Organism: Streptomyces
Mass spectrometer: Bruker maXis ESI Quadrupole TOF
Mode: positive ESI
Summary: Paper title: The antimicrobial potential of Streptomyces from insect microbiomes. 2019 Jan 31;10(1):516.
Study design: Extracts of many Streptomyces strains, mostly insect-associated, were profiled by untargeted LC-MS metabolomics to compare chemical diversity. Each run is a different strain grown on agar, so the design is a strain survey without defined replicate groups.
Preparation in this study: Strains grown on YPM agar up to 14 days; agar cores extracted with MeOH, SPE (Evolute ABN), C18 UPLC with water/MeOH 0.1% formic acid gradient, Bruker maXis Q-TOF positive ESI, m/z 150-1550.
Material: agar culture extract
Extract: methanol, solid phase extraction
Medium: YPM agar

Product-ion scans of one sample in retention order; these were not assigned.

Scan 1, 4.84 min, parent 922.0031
#Mass	abundance (%)
262.282	9
789.996	4
922.007	100

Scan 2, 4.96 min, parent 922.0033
#Mass	abundance (%)
720.642	10
922.007	100

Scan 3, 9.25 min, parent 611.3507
#Mass	abundance (%)
261.108	4
299.161	100
300.165	20
317.172	66
318.175	16
339.152	4

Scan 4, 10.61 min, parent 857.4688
#Mass	abundance (%)
226.953	4
530.227	4
615.283	7
616.291	4
714.379	6
772.420	24
773.424	11
774.411	5
799.429	4
800.440	4
840.465	3
857.472	100

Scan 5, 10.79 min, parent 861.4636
#Mass	abundance (%)
530.231	6
531.237	6
615.283	33
616.286	12
617.299	5
740.393	6
758.400	8
774.436	27
775.438	6
776.416	7
843.458	22
844.459	14
857.478	7
858.477	4
859.487	100
861.467	89

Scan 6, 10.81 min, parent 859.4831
#Mass	abundance (%)
530.230	5
532.246	3
615.283	16
616.287	5
617.298	5
756.427	3
772.418	3
774.434	18
775.440	6
776.419	4
841.474	4
843.461	7
844.455	4
857.477	9
859.486	100

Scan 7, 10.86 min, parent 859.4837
#Mass	abundance (%)
530.232	3
615.286	15
616.289	3
617.296	2
661.325	3
703.403	2
756.425	3
757.423	2
774.435	18
775.441	9
841.469	5
843.453	4
857.471	10
859.488	100

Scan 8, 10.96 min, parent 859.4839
#Mass	abundance (%)
530.232	7
532.249	4
589.306	5
615.282	18
617.298	4
701.381	4
702.382	5
760.423	5
772.419	34
773.425	11
774.433	13
775.439	5
776.436	4
841.474	6
845.472	11
846.483	5
857.473	100
859.486	82

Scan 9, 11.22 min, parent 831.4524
#Mass	abundance (%)
226.952	4
530.230	8
615.285	34
616.290	15
728.395	11
729.398	5
746.405	13
747.408	5
811.474	3
812.469	4
813.447	23
814.448	14
815.458	4
829.480	13
831.457	100

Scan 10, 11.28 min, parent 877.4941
#Mass	abundance (%)
548.247	4
615.286	4
633.296	8
634.296	5
774.436	24
775.441	8
776.437	3
792.444	31
793.448	13
795.460	3
857.470	3
859.488	78
860.492	38
861.493	11
873.507	3
874.504	3
875.484	8
877.499	100

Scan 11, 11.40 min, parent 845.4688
#Mass	abundance (%)
530.233	8
531.232	2
532.254	2
576.273	2
615.284	35
616.288	11
617.292	3
661.322	3
742.409	14
743.409	3
744.416	3
760.419	16
761.422	6
827.462	31
828.466	16
829.466	4
843.491	4
845.472	100

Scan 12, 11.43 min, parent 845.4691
#Mass	abundance (%)
530.232	4
531.235	2
532.244	1
576.273	1
615.284	30
616.287	10
617.294	2
661.326	1
742.408	8
743.412	4
744.415	1
760.419	10
761.422	4
762.429	1
827.461	27
828.465	12
829.468	3
845.472	100

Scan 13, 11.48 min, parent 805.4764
#Mass	abundance (%)
175.109	11
221.154	18
225.134	10
282.157	13
350.231	24
353.192	15
371.204	20
434.299	25
435.302	12
438.246	14
456.255	100
457.258	22
462.295	31
546.361	11
603.383	13
631.378	14
787.470	42
788.473	22

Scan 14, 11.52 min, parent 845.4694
#Mass	abundance (%)
478.237	1
530.232	4
531.235	1
589.305	1
615.285	27
616.287	8
617.293	3
661.327	1
742.408	7
743.411	3
760.420	10
761.423	4
762.425	1
827.461	25
828.465	11
829.468	2
843.494	1
845.473	100

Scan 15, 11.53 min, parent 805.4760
#Mass	abundance (%)
157.098	9
221.154	12
225.135	13
350.232	11
353.192	9
371.203	11
434.300	18
438.244	14
456.256	100
457.258	19
462.295	22
463.300	11
546.364	9
603.388	9
631.381	14
787.470	35
788.470	20
805.486	12

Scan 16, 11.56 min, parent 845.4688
#Mass	abundance (%)
530.231	6
531.234	2
532.245	2
615.285	37
616.288	10
617.294	4
661.327	1
740.429	1
742.409	8
743.414	4
760.419	11
761.422	6
825.483	2
827.462	26
828.464	12
829.468	3
843.492	9
845.473	100

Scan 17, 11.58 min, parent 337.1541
#Mass	abundance (%)
333.238	86
334.242	30
335.124	100
335.220	22
335.254	99
337.158	28

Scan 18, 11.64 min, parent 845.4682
#Mass	abundance (%)
530.232	5
532.246	2
601.268	10
602.273	4
615.285	32
616.286	10
617.297	3
742.409	9
743.414	4
760.420	11
761.423	7
811.467	2
825.482	2
827.461	29
828.466	15
829.465	3
843.492	9
845.472	100

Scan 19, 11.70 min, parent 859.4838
#Mass	abundance (%)
530.231	7
615.284	43
616.288	12
617.291	4
618.299	2
661.323	3
742.407	2
756.423	8
757.425	6
774.436	14
775.438	6
776.442	2
827.467	3
828.469	2
841.477	29
842.479	15
843.484	3
859.487	100

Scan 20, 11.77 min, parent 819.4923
#Mass	abundance (%)
175.109	9
235.169	12
353.192	13
364.248	15
371.202	17
438.245	10
448.316	24
449.318	7
456.255	100
457.259	24
476.311	37
477.313	8
560.379	9
617.399	11
645.395	10
801.484	33
802.489	13
819.495	7

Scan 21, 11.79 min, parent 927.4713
#Mass	abundance (%)
511.199	8
596.277	18
597.282	5
611.250	31
612.253	11
615.287	9
631.248	5
632.253	6
637.266	100
638.270	43
639.272	9
683.308	89
684.312	35
859.489	21
860.490	15
881.471	48
882.473	31
883.477	12

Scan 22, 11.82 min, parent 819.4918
#Mass	abundance (%)
175.109	9
225.135	9
235.170	16
353.192	12
364.247	17
371.203	16
438.245	12
448.316	18
449.318	9
456.255	100
457.258	23
476.310	29
477.313	8
560.378	10
617.402	10
645.396	15
801.484	40
802.488	18

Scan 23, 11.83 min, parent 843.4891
#Mass	abundance (%)
530.234	7
531.237	3
560.279	4
589.306	5
615.284	35
616.287	9
645.332	4
740.427	12
741.432	3
758.443	14
759.442	9
811.469	3
825.483	27
826.485	14
827.480	3
828.462	3
841.479	6
843.494	100

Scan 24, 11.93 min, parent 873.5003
#Mass	abundance (%)
200.954	3
530.232	12
531.233	5
615.285	100
616.286	33
617.291	9
629.302	3
756.423	17
757.427	8
841.477	85
842.479	40
843.481	8
844.490	2
855.494	3
856.499	4
873.503	21

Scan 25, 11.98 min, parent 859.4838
#Mass	abundance (%)
530.232	5
531.235	2
589.303	2
615.285	43
616.287	12
617.295	2
740.431	2
756.424	10
757.425	5
774.434	8
775.438	3
825.481	8
826.487	4
841.477	24
842.481	14
843.486	3
857.507	5
859.488	100

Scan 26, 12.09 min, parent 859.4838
#Mass	abundance (%)
530.231	10
615.285	82
616.288	22
617.295	6
740.428	13
741.433	5
756.426	8
757.428	6
774.433	11
775.441	6
825.482	33
826.487	13
827.492	5
841.478	28
842.480	16
843.483	5
857.509	25
859.489	100

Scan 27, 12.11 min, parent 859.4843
#Mass	abundance (%)
530.231	20
531.235	6
615.284	100
616.287	25
617.292	8
740.428	18
741.434	6
756.424	17
757.427	4
774.436	11
775.439	5
825.482	61
826.486	20
827.485	9
841.478	30
842.481	20
857.509	27
859.488	100

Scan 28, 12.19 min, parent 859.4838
#Mass	abundance (%)
530.234	8
531.233	5
615.285	52
616.288	16
740.430	5
756.424	17
774.436	16
775.438	7
825.480	20
826.491	9
827.484	5
841.476	38
842.480	17
843.482	7
844.480	4
857.504	14
859.488	100

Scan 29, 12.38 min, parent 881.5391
#Mass	abundance (%)
429.159	97
430.161	27
431.165	10
593.312	5
595.298	5
619.328	13
620.334	4
637.341	10
638.340	4
655.351	77
656.354	33
657.357	6
845.525	4
863.533	11
864.532	5
865.548	4
879.528	4
881.543	100

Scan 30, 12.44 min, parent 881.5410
#Mass	abundance (%)
415.139	4
429.159	86
430.162	21
431.162	5
444.270	5
456.268	4
539.269	3
595.294	4
619.332	14
620.334	5
637.340	12
638.344	6
655.352	68
656.355	30
657.356	8
863.535	11
864.539	8
881.545	100

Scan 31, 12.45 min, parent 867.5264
#Mass	abundance (%)
200.953	4
415.143	84
416.148	20
429.161	7
444.272	39
445.275	10
579.300	5
605.315	13
606.315	6
623.326	7
624.330	6
641.337	65
642.339	25
643.342	6
655.348	4
849.518	12
850.522	8
867.530	100

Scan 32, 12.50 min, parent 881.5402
#Mass	abundance (%)
429.159	92
430.162	20
444.271	16
445.275	5
456.273	5
458.286	13
459.290	4
593.317	5
619.333	12
620.334	7
637.339	12
638.345	5
655.352	82
656.356	27
657.358	9
863.535	10
864.536	6
881.545	100

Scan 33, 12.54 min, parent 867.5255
#Mass	abundance (%)
279.230	3
415.143	71
416.147	16
444.271	52
445.274	15
579.297	4
581.279	5
605.314	10
606.318	6
623.326	14
624.329	4
641.337	70
642.340	24
643.344	7
831.503	6
849.519	14
850.519	10
867.529	100

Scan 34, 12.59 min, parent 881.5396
#Mass	abundance (%)
415.144	3
429.159	71
430.162	18
431.163	4
444.271	29
445.274	8
458.287	32
459.290	9
619.331	10
620.333	5
637.341	11
638.344	4
655.351	79
656.354	26
657.358	6
863.533	11
864.538	6
881.544	100

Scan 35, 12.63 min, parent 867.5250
#Mass	abundance (%)
210.113	5
415.143	70
416.146	17
429.156	5
436.304	5
444.271	19
445.273	7
458.287	4
480.270	7
605.314	13
623.325	15
641.336	68
642.338	26
643.341	4
807.473	4
849.517	15
850.520	8
867.527	100

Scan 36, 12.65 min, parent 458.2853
#Mass	abundance (%)
162.055	2
188.033	10
232.093	1
275.234	3
293.245	45
294.248	8
396.249	2
398.229	2
422.266	4
423.269	1
430.291	3
431.295	1
440.276	22
441.279	6
442.282	1
454.217	2
455.218	2
458.287	100

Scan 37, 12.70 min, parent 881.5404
#Mass	abundance (%)
293.246	4
429.159	64
430.161	15
444.270	33
445.274	10
458.287	44
459.290	13
480.269	5
619.331	12
620.334	4
637.341	12
638.346	6
655.352	64
656.355	26
657.357	6
863.533	14
864.536	7
881.544	100

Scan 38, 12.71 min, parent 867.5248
#Mass	abundance (%)
415.143	62
416.146	14
444.271	18
445.275	5
446.248	4
458.285	4
480.268	6
579.301	4
605.315	11
606.317	4
623.325	9
624.330	4
641.335	59
642.338	19
643.341	7
849.518	16
850.523	7
867.528	100

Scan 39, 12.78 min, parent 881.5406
#Mass	abundance (%)
415.143	4
429.159	70
430.162	14
431.166	4
444.270	26
445.273	7
458.286	38
459.288	8
619.330	13
637.342	10
638.344	5
655.352	61
656.355	23
657.358	6
845.522	5
863.534	14
864.537	7
881.544	100

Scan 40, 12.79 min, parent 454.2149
#Mass	abundance (%)
162.054	3
188.032	10
228.023	2
230.080	2
232.093	2
275.235	5
291.228	2
293.245	45
294.248	4
369.202	2
385.178	2
396.251	3
398.229	3
422.266	7
430.292	3
440.276	27
441.279	6
454.216	100

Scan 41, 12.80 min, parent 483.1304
#Mass	abundance (%)
184.035	7
207.032	8
208.033	7
209.031	5
221.084	6
223.064	8
224.064	4
266.999	6
268.000	9
268.996	9
281.051	12
282.051	11
283.049	10
284.050	5
299.060	5
480.269	100
481.272	46
483.133	30

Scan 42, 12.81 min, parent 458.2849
#Mass	abundance (%)
162.053	2
188.033	11
189.038	2
275.234	3
293.245	43
294.248	9
319.222	1
396.248	2
398.229	3
422.265	4
423.269	2
430.293	4
440.275	21
441.279	7
454.216	25
455.220	13
456.223	3
458.287	100

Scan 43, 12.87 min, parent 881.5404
#Mass	abundance (%)
415.142	4
429.158	58
430.163	17
444.271	37
445.275	10
458.287	38
459.290	14
619.331	10
620.335	4
637.341	10
638.343	5
655.352	55
656.356	20
657.357	5
845.525	5
863.534	12
864.536	7
881.544	100

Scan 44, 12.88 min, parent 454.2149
#Mass	abundance (%)
162.055	2
188.033	8
228.024	3
232.094	3
242.078	3
275.235	2
291.229	2
293.245	41
294.248	3
324.195	1
369.201	2
396.251	3
398.230	3
422.264	7
430.290	2
440.275	27
441.279	4
454.216	100

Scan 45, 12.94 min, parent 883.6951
#Mass	abundance (%)
415.142	7
429.158	61
430.162	16
444.271	34
445.273	13
458.286	34
459.289	13
460.290	6
619.333	10
637.339	14
638.344	6
655.352	53
656.354	15
863.532	11
864.535	7
881.543	93
881.704	39
883.699	100

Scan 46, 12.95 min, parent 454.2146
#Mass	abundance (%)
162.053	3
188.033	12
228.024	3
232.095	2
244.091	2
275.234	3
293.245	40
294.248	3
369.201	1
396.250	2
398.229	6
412.283	3
422.267	4
430.291	3
440.275	23
441.279	2
454.216	100

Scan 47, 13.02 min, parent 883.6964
#Mass	abundance (%)
226.953	6
429.159	29
430.164	9
444.271	26
445.274	7
454.219	6
458.287	38
459.290	14
466.255	4
619.331	11
637.342	5
641.336	4
655.352	28
656.356	12
863.537	11
881.544	50
881.705	42
883.700	100

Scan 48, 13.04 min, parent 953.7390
#Mass	abundance (%)
193.056	2
200.952	2
226.951	5
297.296	3
298.298	2
311.313	4
413.270	2
445.334	2
458.285	3
953.743	100

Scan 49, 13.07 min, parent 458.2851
#Mass	abundance (%)
162.055	2
188.033	10
232.095	2
275.236	3
293.244	46
294.247	8
396.249	4
398.228	2
422.264	3
430.291	4
440.276	23
441.280	4
442.281	2
454.216	20
455.220	11
456.225	2
456.269	2
458.286	100

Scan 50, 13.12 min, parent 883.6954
#Mass	abundance (%)
200.954	4
226.950	4
415.144	3
429.160	14
430.160	4
444.271	29
445.274	12
458.287	32
459.289	14
637.344	3
655.352	13
656.355	7
771.674	3
845.524	3
863.534	4
881.545	25
881.706	47
883.700	100

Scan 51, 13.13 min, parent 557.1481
#Mass	abundance (%)
174.953	7
200.952	6
207.034	11
208.033	9
216.943	19
223.063	10
224.065	6
267.000	16
268.997	13
281.051	13
282.050	9
283.050	6
341.018	13
343.015	6
355.068	9
356.071	15
357.066	8
557.151	100

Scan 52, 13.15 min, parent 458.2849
#Mass	abundance (%)
162.055	3
188.033	10
189.037	2
244.094	1
275.235	4
293.245	45
294.248	9
396.252	3
398.229	3
422.266	4
430.292	2
440.276	22
441.280	5
454.216	18
455.220	7
456.224	2
456.270	1
458.287	100

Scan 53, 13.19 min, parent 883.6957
#Mass	abundance (%)
158.967	3
200.954	3
415.142	3
429.159	6
444.272	23
445.274	7
446.279	3
454.214	3
458.287	25
459.289	11
641.332	3
655.350	10
656.356	5
783.686	3
863.540	3
881.545	23
881.705	53
883.700	100

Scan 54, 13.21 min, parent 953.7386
#Mass	abundance (%)
158.965	2
179.003	2
193.052	2
226.951	3
277.146	2
297.297	3
311.314	3
312.313	2
315.309	2
381.389	2
444.270	3
445.334	4
458.285	4
460.266	2
466.248	2
531.426	2
937.531	3
953.744	100

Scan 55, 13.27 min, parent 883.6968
#Mass	abundance (%)
200.952	3
329.242	4
429.159	6
430.165	3
444.270	16
445.275	7
454.218	3
458.287	21
459.291	9
468.232	3
520.387	2
655.353	9
656.354	4
771.678	2
864.533	3
881.548	16
881.705	57
883.701	100

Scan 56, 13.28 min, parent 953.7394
#Mass	abundance (%)
174.952	2
179.004	3
226.952	4
297.296	3
298.301	3
311.311	2
329.240	2
439.219	5
444.270	5
458.287	3
459.289	2
460.261	4
466.252	3
549.190	2
617.177	2
937.531	9
938.539	4
953.744	100

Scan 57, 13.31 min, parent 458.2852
#Mass	abundance (%)
188.033	15
189.036	2
232.094	3
275.234	4
293.245	49
294.247	10
396.249	2
398.231	3
422.266	5
430.291	2
431.295	2
440.275	22
441.278	7
454.216	16
455.220	9
456.221	3
456.269	2
458.287	100

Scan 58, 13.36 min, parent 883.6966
#Mass	abundance (%)
200.953	3
226.952	3
293.243	2
429.159	4
444.270	16
445.276	3
458.288	19
459.292	4
460.289	2
466.253	2
468.234	2
619.335	2
655.352	7
656.360	2
881.546	9
881.704	49
881.984	2
883.701	100

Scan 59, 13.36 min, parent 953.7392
#Mass	abundance (%)
158.966	2
179.002	2
193.054	2
200.954	2
226.951	4
267.031	2
277.149	1
297.296	2
439.218	2
444.275	4
458.287	3
474.280	2
529.432	2
530.429	1
697.608	2
937.530	5
938.536	3
953.744	100

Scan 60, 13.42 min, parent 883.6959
#Mass	abundance (%)
200.952	5
226.952	3
429.160	5
430.164	2
444.271	11
445.275	5
458.287	13
459.289	5
466.254	3
468.233	3
480.266	3
655.356	6
656.357	2
771.670	2
783.687	2
881.545	8
881.703	48
883.701	100
